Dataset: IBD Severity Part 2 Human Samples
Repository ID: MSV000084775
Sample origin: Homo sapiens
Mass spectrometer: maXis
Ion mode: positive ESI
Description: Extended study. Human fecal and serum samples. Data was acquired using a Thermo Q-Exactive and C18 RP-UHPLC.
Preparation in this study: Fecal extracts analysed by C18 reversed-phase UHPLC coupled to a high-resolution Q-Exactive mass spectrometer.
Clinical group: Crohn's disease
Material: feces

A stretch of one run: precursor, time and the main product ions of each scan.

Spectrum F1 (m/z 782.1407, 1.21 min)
144.0795 [100], 145.0830 [9], 157.0835 [34], 158.0850 [9], 159.1011 [6], 161.1067 [34], 622.0312 [23], 644.0102 [16], 667.8064 [5]

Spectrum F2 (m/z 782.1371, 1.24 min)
143.0699 [3], 144.0805 [100], 145.0823 [5], 157.0844 [6], 161.1072 [23], 622.0266 [19]

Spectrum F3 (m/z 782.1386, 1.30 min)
144.0801 [100], 145.0836 [9], 157.0841 [4], 161.1072 [20], 622.0295 [22], 623.0339 [4]

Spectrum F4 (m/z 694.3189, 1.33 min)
90.9753 [7], 97.0289 [8], 168.0639 [5], 204.0852 [12], 215.1393 [21], 262.1183 [10], 288.9190 [6], 295.0974 [7], 316.1887 [7], 374.1361 [4],
391.0046 [5], 396.1362 [6], 426.1500 [6], 478.1827 [6], 621.2394 [5], 622.0299 [25], 640.2812 [6], 643.9243 [5], 644.0159 [100], 645.0203 [8],
646.0386 [6], 676.3061 [5]

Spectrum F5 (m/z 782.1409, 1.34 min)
144.0800 [100], 145.0829 [10], 161.1067 [27], 162.1106 [3], 622.0276 [18], 623.0319 [5]

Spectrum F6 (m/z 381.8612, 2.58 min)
60.0441 [11], 72.0811 [11], 87.0548 [12], 110.0705 [100], 111.0714 [9], 117.0648 [10], 120.0804 [9], 127.0533 [7], 144.0692 [5], 145.0590 [8],
156.0751 [51], 157.1102 [6], 172.0704 [15], 173.1274 [22], 177.0990 [7], 187.1075 [6], 207.0658 [6], 228.1013 [7], 241.0942 [5], 256.0993 [7],
287.1511 [8], 326.1721 [7]

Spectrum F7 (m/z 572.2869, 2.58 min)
70.0647 [6], 126.0547 [10], 156.0769 [7], 213.1214 [7], 215.1392 [7], 230.1142 [100], 231.1197 [7], 243.1356 [15], 244.0888 [6], 255.1448 [6],
256.1470 [5], 347.0986 [6], 524.9208 [7], 572.2878 [19]

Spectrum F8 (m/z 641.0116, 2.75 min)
163.0402 [42], 434.1734 [24], 562.9676 [32], 602.0278 [100], 638.2353 [24], 641.0116 [34]

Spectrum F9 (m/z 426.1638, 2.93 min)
70.0648 [23], 84.0447 [15], 102.0542 [13], 105.9776 [6], 129.1013 [32], 132.1015 [8], 136.0773 [7], 170.0301 [5], 172.1248 [4], 173.1275 [19],
183.1483 [6], 185.0352 [4], 208.9945 [4], 215.1387 [5], 228.1333 [7], 229.1556 [100], 230.1622 [6], 247.0222 [16], 350.0139 [5], 357.2474 [8],
372.2655 [4], 384.1411 [7]

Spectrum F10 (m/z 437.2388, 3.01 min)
70.0657 [8], 80.9493 [7], 84.0793 [8], 98.0959 [9], 110.0698 [16], 129.0987 [9], 136.0851 [27], 151.0155 [9], 220.1091 [7], 235.1508 [15],
251.1477 [6], 320.1695 [7], 437.2357 [100]

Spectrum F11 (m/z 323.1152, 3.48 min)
69.0653 [4], 89.0368 [7], 97.0639 [5], 107.0490 [8], 117.0309 [12], 125.0601 [4], 135.0417 [49], 143.0666 [4], 145.0273 [21], 146.0331 [4],
151.0929 [4], 163.0383 [100], 164.0413 [11], 165.0522 [4], 182.9530 [4]

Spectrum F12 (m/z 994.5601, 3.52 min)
643.9960 [3], 671.3248 [11], 768.3776 [100], 769.3844 [51], 770.3853 [13]

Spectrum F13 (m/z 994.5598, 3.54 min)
70.0658 [3], 671.3348 [4], 672.3352 [3], 768.3776 [100], 769.3817 [28], 770.3934 [10]

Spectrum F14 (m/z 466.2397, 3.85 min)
147.9836 [4], 155.1080 [5], 179.0943 [4], 211.1190 [6], 224.0556 [4], 270.1367 [5], 271.0994 [4], 271.1456 [10], 285.1619 [17], 299.1451 [6],
343.1668 [7], 344.1737 [100], 345.1780 [22], 362.3176 [4], 402.2724 [4]

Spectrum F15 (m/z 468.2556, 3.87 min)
110.0714 [3], 225.1373 [5], 271.1406 [4], 284.1523 [3], 285.1603 [18], 286.1642 [5], 343.1651 [14], 344.1732 [100], 345.1760 [21]

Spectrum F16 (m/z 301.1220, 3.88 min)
110.0951 [10], 120.0802 [29], 121.0867 [25], 122.0561 [5], 124.0748 [39], 138.0903 [22], 139.0925 [7], 162.0924 [6], 171.0544 [5], 180.1004 [100],
181.1030 [15], 192.0345 [9], 199.0879 [6], 200.0936 [5], 212.0938 [12], 226.0676 [6], 227.0783 [9], 229.1341 [13], 256.1519 [5]

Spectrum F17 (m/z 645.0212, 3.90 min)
159.0898 [3], 301.1558 [5], 333.0623 [100], 334.0655 [16], 335.0627 [8], 345.1198 [3], 355.0422 [6], 385.0446 [3], 531.5771 [4]

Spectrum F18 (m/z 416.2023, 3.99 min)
120.0792 [8], 121.0842 [5], 174.0538 [4], 233.1059 [6], 234.1124 [6], 235.1228 [11], 249.1348 [8], 279.1107 [3], 294.1371 [100], 295.1399 [23]

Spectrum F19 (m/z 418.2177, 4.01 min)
120.0797 [9], 220.0992 [3], 234.1180 [4], 235.1210 [17], 236.1251 [3], 249.1381 [11], 279.1156 [3], 294.1364 [100], 295.1394 [29], 296.1384 [4]

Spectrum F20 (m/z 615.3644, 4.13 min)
89.0601 [9], 177.1106 [12], 301.1689 [5], 365.1422 [9], 366.1556 [6], 373.1326 [7], 373.1753 [100], 374.1828 [8], 435.1801 [7], 462.1999 [6],
463.2102 [6], 464.2165 [12], 465.2247 [11], 490.2302 [5], 494.2264 [10], 495.2393 [27], 496.2385 [10], 497.2497 [11], 587.2911 [35], 588.2899 [11],
612.2960 [8], 613.2988 [53]

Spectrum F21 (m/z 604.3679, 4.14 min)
126.0565 [7], 135.1168 [7], 138.0535 [26], 139.0593 [8], 168.0651 [11], 186.0754 [25], 204.0874 [100], 205.0921 [12], 222.0985 [9], 285.2613 [16],
286.2608 [8], 343.1628 [7], 464.2250 [8], 478.1915 [6], 567.7657 [5], 587.2927 [5], 589.2850 [6]

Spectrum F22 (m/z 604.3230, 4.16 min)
95.0859 [6], 97.0303 [9], 109.1002 [16], 126.0549 [29], 138.0545 [100], 144.0643 [16], 168.0660 [49], 169.0666 [7], 175.1465 [6], 186.0761 [46],
187.0817 [5], 189.1581 [6], 204.0867 [74], 205.0869 [11], 222.1028 [7], 285.2590 [29], 343.1674 [38], 344.1721 [9], 365.1456 [16], 399.1285 [17],
464.2242 [6], 562.1146 [5]

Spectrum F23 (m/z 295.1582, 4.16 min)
94.0642 [28], 95.0715 [11], 108.0806 [8], 110.0601 [20], 122.0606 [40], 123.0661 [42], 124.0743 [100], 125.0806 [27], 134.0947 [8], 136.0760 [27],
151.1105 [11], 164.0706 [60], 179.0973 [9], 180.1006 [22], 211.1219 [26], 225.1400 [16], 269.1297 [9], 270.1355 [11], 271.1423 [17], 283.1533 [13],
285.1591 [48], 286.1646 [10]

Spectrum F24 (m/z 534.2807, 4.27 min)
217.0882 [3], 393.2098 [11], 394.2186 [4], 411.2236 [20], 412.2269 [8], 429.2318 [61], 430.2305 [15], 447.2410 [100], 448.2424 [27], 465.2532 [79],
466.2563 [13], 467.2485 [6], 481.2499 [4], 483.2606 [38], 484.2692 [13], 493.2413 [5], 501.2732 [3], 511.2549 [11], 512.2609 [3]

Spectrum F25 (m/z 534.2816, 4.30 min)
129.1018 [5], 147.1142 [6], 337.2495 [4], 393.2151 [8], 411.2235 [47], 429.2321 [100], 430.2368 [28], 435.2461 [4], 447.2409 [60], 448.2492 [21],
449.2376 [5], 465.2523 [69], 466.2530 [17], 467.2554 [4], 483.2630 [60], 483.3586 [5], 484.2665 [12], 493.2522 [5], 501.2738 [6], 511.2590 [12],
512.2626 [5], 513.9474 [4]

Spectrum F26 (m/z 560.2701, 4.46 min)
138.0174 [1], 319.2432 [1], 335.2368 [1], 337.2550 [3], 499.2074 [1], 504.3156 [1], 506.2289 [2], 507.2302 [1], 522.2274 [1], 523.2397 [1],
524.2397 [8], 525.2469 [2], 526.2504 [1], 554.2515 [2], 555.2527 [1], 557.2443 [4], 558.2412 [7], 560.2629 [100]

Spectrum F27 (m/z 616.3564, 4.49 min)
89.0577 [15], 133.0876 [18], 177.1117 [13], 188.1066 [17], 263.1371 [11], 462.2052 [41], 463.2112 [38], 464.2141 [100], 504.0479 [11], 520.4461 [11],
540.0085 [10], 554.2405 [18], 560.2575 [17], 585.2699 [62], 586.2727 [22], 587.2844 [37], 588.2935 [12]

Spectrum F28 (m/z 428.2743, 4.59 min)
207.1380 [3], 213.1629 [4], 247.1702 [6], 337.2528 [6], 355.2632 [100], 356.2675 [22], 357.2664 [3], 373.2720 [8], 374.2731 [3], 411.2195 [10]

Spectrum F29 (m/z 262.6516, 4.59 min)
95.0849 [26], 105.0696 [24], 107.0848 [12], 131.0856 [17], 135.1170 [11], 137.0554 [11], 145.0990 [19], 164.0788 [15], 170.0762 [11], 176.0785 [14],
177.0882 [15], 183.0849 [17], 196.0943 [18], 197.1093 [12], 203.0602 [13], 206.1144 [19], 215.1189 [21], 224.1245 [100], 233.0808 [14], 233.1284 [12],
251.0973 [13], 261.1294 [26]

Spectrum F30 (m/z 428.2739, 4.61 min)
109.1028 [3], 149.0980 [3], 181.1198 [3], 187.1458 [5], 189.1694 [4], 193.1186 [3], 195.1390 [3], 201.1606 [4], 207.1350 [8], 259.1634 [4],
261.1870 [3], 319.2423 [4], 335.2084 [4], 337.2558 [9], 353.2465 [4], 355.2626 [100], 356.2663 [24], 373.2746 [13], 409.2692 [3], 411.2166 [8],
426.2697 [4]

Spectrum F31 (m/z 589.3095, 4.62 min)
297.1254 [9], 299.1406 [7], 343.1642 [19], 344.1675 [8], 346.1911 [16], 348.2069 [19], 349.2053 [6], 390.1807 [9], 392.1927 [21], 404.1931 [6],
405.2033 [9], 406.2099 [14], 421.2362 [24], 422.2376 [7], 447.2212 [8], 453.2612 [6], 462.2032 [41], 463.2073 [42], 464.2182 [100], 465.2235 [98],
466.2271 [38], 587.2875 [7]

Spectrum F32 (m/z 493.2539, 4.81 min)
109.0977 [4], 129.0983 [5], 207.0513 [4], 291.1399 [4], 393.2089 [21], 411.2195 [54], 412.2245 [19], 417.2408 [5], 429.2321 [70], 430.2331 [11],
431.2766 [8], 432.2803 [6], 435.2565 [6], 447.2417 [100], 448.2489 [19], 449.2466 [10], 454.2582 [5], 465.2518 [74], 466.2527 [18], 483.2650 [53],
484.2690 [24], 485.2809 [4]

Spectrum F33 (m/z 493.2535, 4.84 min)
147.1176 [4], 213.1617 [4], 230.1593 [4], 393.2100 [28], 394.2195 [4], 411.2195 [52], 412.2236 [14], 417.2371 [5], 429.2303 [61], 430.2358 [26],
431.2422 [8], 431.2663 [11], 432.2686 [4], 435.2480 [6], 436.2543 [6], 447.2438 [88], 448.2436 [19], 465.2539 [100], 466.2581 [23], 467.2568 [5],
483.2635 [65], 484.2658 [27]

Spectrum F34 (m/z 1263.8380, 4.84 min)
855.5294 [100], 856.5336 [61], 857.5353 [15], 861.5262 [4]

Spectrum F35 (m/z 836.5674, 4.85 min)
431.2771 [100], 432.2785 [15], 449.2862 [12]

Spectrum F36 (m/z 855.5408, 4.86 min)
146.0956 [4], 379.2916 [5], 447.2682 [12], 483.2648 [4], 501.2721 [6], 777.8029 [4], 855.5363 [100]

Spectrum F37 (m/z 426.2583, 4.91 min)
213.1675 [5], 245.1517 [10], 253.1600 [5], 271.1712 [16], 285.1856 [7], 307.2394 [11], 317.2284 [13], 335.2362 [39], 336.2380 [6], 353.2476 [100],
354.2508 [31], 355.2558 [6], 371.2566 [36], 372.2616 [13], 389.2681 [14], 399.2360 [8], 399.7412 [7], 408.2417 [9], 408.7414 [11], 409.2068 [12],
417.2421 [6], 426.2556 [6]

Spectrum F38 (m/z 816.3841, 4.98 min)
177.0876 [32], 197.0801 [61], 350.1129 [34], 362.1166 [31], 388.0904 [30], 444.8676 [28], 482.1751 [79], 614.7848 [28], 768.3148 [60], 784.3320 [40],
785.3375 [100], 786.3376 [51], 787.4003 [36]

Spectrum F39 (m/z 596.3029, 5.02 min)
119.9602 [18], 133.0843 [20], 142.9380 [20], 183.1238 [18], 189.0460 [24], 365.1519 [18], 388.8553 [21], 437.2503 [18], 454.9630 [18], 476.2154 [27],
537.3078 [26], 578.2803 [28], 594.2727 [52], 594.3466 [100]

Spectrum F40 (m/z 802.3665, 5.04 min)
93.0687 [11], 121.0645 [12], 123.0810 [16], 133.1025 [15], 137.0607 [13], 149.0578 [20], 153.0921 [14], 161.0941 [31], 167.0703 [33], 177.0884 [12],
195.1059 [17], 207.1013 [17], 313.1811 [11], 331.1883 [11], 362.1105 [32], 363.1161 [12], 770.2668 [11], 770.3300 [100], 771.3345 [63], 772.3362 [12],
784.3381 [13], 802.3615 [37]

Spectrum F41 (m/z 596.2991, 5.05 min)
73.0312 [3], 124.0785 [5], 133.0851 [4], 390.1833 [3], 414.2644 [4], 476.2129 [4], 544.1679 [3], 557.0805 [3], 576.7529 [3], 578.2873 [3],
594.2794 [3], 594.3394 [10], 596.2936 [100]

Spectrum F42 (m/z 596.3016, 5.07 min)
89.0576 [3], 90.9748 [3], 302.8986 [2], 370.1131 [2], 485.1772 [2], 502.0990 [2], 578.2791 [6], 579.2860 [4], 594.3383 [6], 596.2932 [100]

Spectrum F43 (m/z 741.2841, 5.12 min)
95.0491 [13], 109.0996 [5], 119.0845 [8], 123.0788 [17], 151.0754 [22], 163.1098 [11], 175.1511 [7], 179.1057 [15], 191.1064 [8], 209.1168 [5],
211.1311 [5], 221.1539 [5], 231.1365 [7], 249.1462 [5], 347.1048 [5], 362.1121 [23], 676.2988 [9], 694.3160 [41], 695.3184 [13], 712.3236 [100],
713.3310 [28], 741.2781 [13]

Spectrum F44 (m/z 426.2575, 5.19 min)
147.1167 [4], 229.1556 [4], 271.1720 [5], 277.1909 [5], 335.2362 [9], 353.2464 [32], 354.2517 [9], 355.2604 [17], 356.2656 [5], 371.2582 [100],
372.2602 [29], 373.2687 [9]

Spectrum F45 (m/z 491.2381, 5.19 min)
80.9457 [4], 291.1554 [4], 357.2794 [6], 411.2104 [5], 427.2270 [5], 428.2234 [7], 429.2282 [13], 431.2728 [6], 435.2271 [5], 437.2503 [5],
445.2264 [85], 446.2321 [29], 447.2387 [27], 448.2456 [9], 451.2453 [5], 453.2376 [5], 463.2363 [100], 464.2373 [22], 465.2497 [37], 466.2633 [8],
483.2637 [5], 484.2642 [5]

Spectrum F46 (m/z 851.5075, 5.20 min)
375.2860 [15], 429.2577 [46], 431.2826 [28], 444.2849 [15], 445.2262 [100], 446.2367 [47], 463.2343 [99], 464.2459 [30], 465.2455 [53], 481.2444 [19],
622.0299 [16], 632.3453 [16], 818.2996 [16]

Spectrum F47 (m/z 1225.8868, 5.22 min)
355.2637 [8], 373.2741 [32], 374.2775 [8], 391.2847 [5], 799.5732 [11], 800.5762 [5], 817.5836 [100], 818.5870 [53], 819.5900 [14]

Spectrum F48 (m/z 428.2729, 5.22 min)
245.1538 [4], 337.2527 [4], 355.2632 [100], 356.2661 [27], 357.2703 [3], 373.2742 [10]

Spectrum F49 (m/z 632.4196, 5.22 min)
337.2521 [4], 355.2632 [100], 356.2668 [28], 357.2691 [4], 373.2732 [46], 374.2767 [14], 410.2595 [6], 410.7596 [3], 419.2628 [5], 428.2675 [6],
428.7704 [4], 431.2762 [5], 437.2740 [6], 437.7746 [5], 447.2423 [6], 465.2540 [12], 623.4058 [5], 623.9075 [4], 632.4115 [7]

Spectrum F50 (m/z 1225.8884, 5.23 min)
355.2636 [9], 373.2742 [34], 374.2777 [9], 391.2851 [5], 799.5735 [12], 800.5769 [6], 817.5837 [100], 818.5874 [53], 819.5902 [14]

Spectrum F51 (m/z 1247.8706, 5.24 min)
373.2753 [4], 426.3222 [4], 431.2774 [25], 432.2804 [6], 632.4122 [5], 632.9152 [4], 817.5834 [7], 818.5878 [8], 839.5653 [100], 840.5684 [52],
841.5712 [14], 855.5325 [5]

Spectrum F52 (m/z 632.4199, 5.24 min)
337.2531 [4], 355.2634 [100], 356.2669 [23], 373.2730 [40], 374.2770 [11], 410.2574 [5], 419.2642 [4], 419.7649 [4], 428.2673 [6], 428.7711 [3],
431.2768 [3], 437.2743 [6], 437.7752 [4], 447.2430 [6], 465.2522 [10], 623.4051 [4], 623.9080 [3], 632.4144 [5]

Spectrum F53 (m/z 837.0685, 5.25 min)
355.2638 [6], 373.2742 [14], 374.2775 [4], 426.3221 [18], 427.3255 [5], 431.2772 [100], 432.2809 [20], 449.2887 [6], 632.4128 [14], 632.9142 [9],
633.4157 [5], 817.5842 [10], 818.5873 [5]

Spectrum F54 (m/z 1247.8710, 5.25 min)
373.2746 [3], 426.3225 [5], 427.3257 [3], 431.2774 [32], 432.2810 [8], 632.4108 [4], 817.5841 [6], 818.5853 [8], 819.5886 [4], 839.5649 [100],
840.5690 [51], 841.5726 [15], 842.5751 [3], 855.5316 [4]

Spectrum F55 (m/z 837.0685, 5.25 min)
355.2643 [5], 373.2741 [15], 374.2779 [4], 426.3214 [22], 427.3252 [6], 431.2773 [100], 432.2807 [20], 449.2880 [6], 632.4127 [13], 632.9140 [10],
633.4160 [5], 817.5818 [12], 818.5867 [6]

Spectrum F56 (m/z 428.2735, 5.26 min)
245.1537 [5], 337.2530 [4], 355.2631 [100], 356.2669 [27], 357.2696 [3], 373.2734 [9]

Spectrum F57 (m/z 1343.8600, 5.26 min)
839.5651 [100], 840.5672 [49], 841.5711 [13]

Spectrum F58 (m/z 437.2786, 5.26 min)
161.1333 [6], 213.1658 [10], 355.2616 [100], 356.2675 [18], 393.2300 [5], 408.1730 [5], 409.1793 [14], 410.1807 [7], 427.1966 [6], 429.2403 [5],
434.2823 [23]

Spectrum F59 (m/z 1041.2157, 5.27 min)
373.2717 [11], 374.2775 [8], 431.2782 [8], 632.4127 [100], 632.9122 [78], 633.2611 [22], 633.4094 [30], 633.8993 [6], 634.2620 [11], 635.2737 [14],
817.5825 [49], 818.5844 [28], 819.5901 [8], 836.5618 [54], 837.0569 [43], 837.5588 [20], 838.0608 [14], 855.5320 [52], 856.5363 [43], 857.5333 [8],
859.5336 [6], 992.7972 [6]

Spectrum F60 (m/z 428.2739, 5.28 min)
245.1524 [4], 337.2534 [3], 355.2632 [100], 356.2671 [24], 373.2746 [14], 374.2742 [3]
